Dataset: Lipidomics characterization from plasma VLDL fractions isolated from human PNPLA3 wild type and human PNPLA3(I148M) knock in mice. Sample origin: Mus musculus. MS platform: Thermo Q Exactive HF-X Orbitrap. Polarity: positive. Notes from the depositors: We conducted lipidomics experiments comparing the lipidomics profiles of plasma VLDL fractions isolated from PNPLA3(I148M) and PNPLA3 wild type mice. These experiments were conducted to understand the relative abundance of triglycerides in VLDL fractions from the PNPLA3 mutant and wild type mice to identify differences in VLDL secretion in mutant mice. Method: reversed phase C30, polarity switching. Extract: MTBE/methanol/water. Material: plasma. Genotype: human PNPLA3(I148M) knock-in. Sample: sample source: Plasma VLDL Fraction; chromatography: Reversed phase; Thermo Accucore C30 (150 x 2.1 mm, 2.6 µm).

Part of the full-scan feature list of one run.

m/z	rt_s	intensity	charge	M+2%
226.1298	48	1.4e5	-	-
355.9341	55	3.0e5	-	-
284.1271	59	3.0e5	-	-
313.9960	59	3.0e5	-	-
241.1216	59	1.5e5	-	-
232.1907	59	1.1e5	-	-
372.7379	59	1.1e5	-	-
314.7791	59	1.1e5	-	-
254.8235	59	1.1e5	-	-
292.0142	59	9.1e4	-	-
283.1751	60	3.9e5	-	-
432.2803	60	3.8e5	1	-
443.3342	60	3.7e5	1	-
399.3081	60	3.4e5	-	-
208.1543	60	3.4e5	-	-
275.1099	60	3.2e5	-	-
245.0996	60	2.9e5	-	-
341.2660	60	2.9e5	-	-
231.0839	60	2.6e5	-	-
319.1362	60	2.3e5	-	-
487.3606	60	2.2e5	-	-
272.9695	60	2.2e5	-	-
256.1212	60	2.1e5	-	-
429.3187	60	2.1e5	-	-
393.2098	60	1.9e5	-	-
457.3498	60	1.8e5	-	-
385.2923	60	1.8e5	-	-
415.3028	60	1.8e5	-	-
327.2014	60	1.8e5	-	-
476.3065	60	1.7e5	-	-
297.9862	60	1.7e5	-	-
308.0150	60	1.6e5	-	-
244.1332	60	1.6e5	-	-
520.3327	60	1.6e5	-	-
402.2335	60	1.6e5	-	-
575.4133	60	1.6e5	-	-
363.1631	60	1.5e5	-	-
531.3870	60	1.5e5	-	-
369.2976	60	1.4e5	-	-
241.0834	60	1.3e5	-	-
284.9100	60	1.2e5	-	-
303.1413	60	1.2e5	-	-
501.3761	60	1.2e5	-	-
291.1412	60	1.1e5	-	-
413.3235	60	1.1e5	-	-
247.1151	60	1.1e5	-	-
473.3448	60	1.0e5	-	-
212.0587	60	1.0e5	-	-
432.6936	60	9.9e4	-	-
206.8938	60	9.9e4	-	-
256.8204	60	9.8e4	-	-
358.2070	60	9.6e4	-	-
356.1851	60	9.5e4	-	-
208.8911	60	9.1e4	-	-
437.2355	60	9.1e4	-	-
335.9779	60	9.0e4	-	-
218.9197	61	1.7e5	-	-
289.1256	61	1.3e5	-	-
619.4395	61	9.7e4	-	-
457.2769	62	1.8e5	-	-
201.0734	63	3.0e5	-	-
215.0892	63	2.4e5	-	-
215.0792	63	1.6e5	-	-
251.1115	63	1.5e5	-	-
284.1703	63	1.3e5	-	-
203.0079	63	1.1e5	-	-
319.1725	63	1.1e5	-	-
244.0344	63	1.1e5	-	-
210.1108	63	1.0e5	-	-
301.1257	63	9.1e4	-	-
209.1008	64	3.7e5	-	-
275.1462	64	3.6e5	-	-
201.1097	64	3.4e5	-	-
257.0995	64	2.8e5	-	-
251.1252	64	2.7e5	-	-
296.1703	64	2.4e5	-	-
245.1353	64	2.1e5	-	-
259.1152	64	2.1e5	-	-
240.1805	64	2.1e5	-	-
254.1603	64	1.1e5	-	-
269.2090	64	9.0e4	-	-
325.2485	65	2.5e5	-	-
347.2303	65	2.3e5	-	-
376.3185	65	1.4e5	-	-
202.2165	65	1.4e5	-	-
289.1620	65	1.4e5	-	-
241.1046	65	1.3e5	-	-
267.1201	65	1.3e5	-	-
209.2013	65	1.0e5	-	-
253.1046	65	9.0e4	-	-
210.1699	66	1.7e5	-	-
455.1885	66	1.7e5	-	-
259.1514	67	1.4e5	-	-
255.1201	67	1.4e5	-	-
244.1543	67	1.2e5	-	-
238.1651	67	1.1e5	-	-
271.1151	68	1.6e5	-	-
301.1620	68	1.5e5	-	-
258.1698	68	1.4e5	-	-
287.1464	68	1.3e5	-	-
239.0889	68	1.2e5	-	-
293.1359	68	1.1e5	-	-
225.1098	68	1.0e5	-	-
305.1363	68	9.2e4	-	-
269.1357	69	3.5e5	-	-
265.1409	69	3.2e5	1	-
266.1725	69	3.0e5	-	-
283.1517	69	2.3e5	-	-
331.2084	69	2.2e5	-	-
323.1460	69	1.7e5	-	-
350.2662	69	1.6e5	-	-
216.1594	69	1.6e5	-	-
329.1568	69	1.6e5	-	-
307.1514	69	1.5e5	-	-
253.1276	69	1.4e5	-	-
228.1594	69	1.3e5	-	-
309.2269	69	1.2e5	-	-
351.1777	69	1.2e5	-	-
363.2851	69	1.1e5	-	-
275.1236	69	1.0e5	-	-
311.2555	69	1.0e5	-	-
241.1426	69	1.0e5	-	-
337.1617	69	1.0e5	-	-
249.1466	69	9.5e4	-	-
384.2951	69	9.1e4	-	-
339.1397	69	9.0e4	-	-
243.1564	69	2.8e5	-	-
222.1465	69	2.4e5	-	-
325.1618	69	2.2e5	-	-
329.1931	69	2.0e5	-	-
242.1750	69	1.8e5	-	-
232.1543	69	1.6e5	-	-
299.1465	69	1.4e5	-	-
272.1550	69	1.3e5	-	-
246.1699	69	1.1e5	-	-
260.2008	69	1.1e5	-	-
369.1882	69	1.0e5	-	-
305.1727	69	9.9e4	-	-
221.1537	69	9.3e4	-	-
259.0939	70	2.3e5	-	-
216.1958	70	2.2e5	-	-
287.1826	70	1.8e5	-	-
265.2011	70	1.6e5	-	-
308.2065	70	1.6e5	-	-
213.1482	70	1.1e5	-	-
326.2531	70	1.1e5	-	-
341.1571	70	9.7e4	-	-
327.1412	70	9.4e4	-	-
224.9437	70	9.0e4	-	-
252.2167	71	3.3e5	-	-
251.1641	71	2.8e5	-	-
230.1751	71	2.6e5	-	-
293.1720	71	2.5e5	-	-
254.1364	71	2.2e5	-	-
256.1540	71	2.0e5	-	-
280.1756	71	2.0e5	-	-
302.1957	71	1.9e5	-	-
266.1962	71	1.9e5	-	-
313.1618	71	1.8e5	-	-
212.1644	71	1.7e5	-	-
311.1462	71	1.6e5	-	-
286.2375	71	1.6e5	-	-
233.1538	71	1.6e5	-	-
260.1855	71	1.5e5	-	-
268.2117	71	1.5e5	-	-
238.1779	71	1.4e5	-	-
208.1693	71	1.4e5	-	-
297.1307	71	1.4e5	-	-
250.1653	71	1.3e5	-	-
466.1754	71	1.3e5	-	-
234.1487	71	1.1e5	-	-
238.2011	71	1.1e5	-	-
263.1622	71	1.1e5	-	-
237.1480	71	9.4e4	-	-
204.1747	72	3.5e5	-	-
264.1804	72	3.3e5	-	-
203.0914	72	3.3e5	-	-
315.0836	72	3.0e5	-	-
281.1734	72	2.8e5	-	-
280.2118	72	2.4e5	-	-
269.1725	72	2.3e5	-	-
225.1486	72	2.2e5	-	-
256.1906	72	2.0e5	-	-
340.1363	72	1.8e5	-	-
279.1570	72	1.7e5	-	-
327.1779	72	1.7e5	-	-
304.1751	72	1.7e5	-	-
297.1672	72	1.6e5	-	-
346.2520	72	1.6e5	-	-
321.1662	72	1.5e5	-	-
336.2015	72	1.4e5	-	-
286.2010	72	1.4e5	-	-
290.1960	72	1.4e5	-	-
291.1566	72	1.2e5	-	-
350.1808	72	1.2e5	-	-
272.1853	72	1.2e5	-	-
337.1978	72	1.1e5	-	-
249.1700	72	1.1e5	-	-
282.2274	72	1.0e5	-	-
206.1175	72	1.0e5	-	-
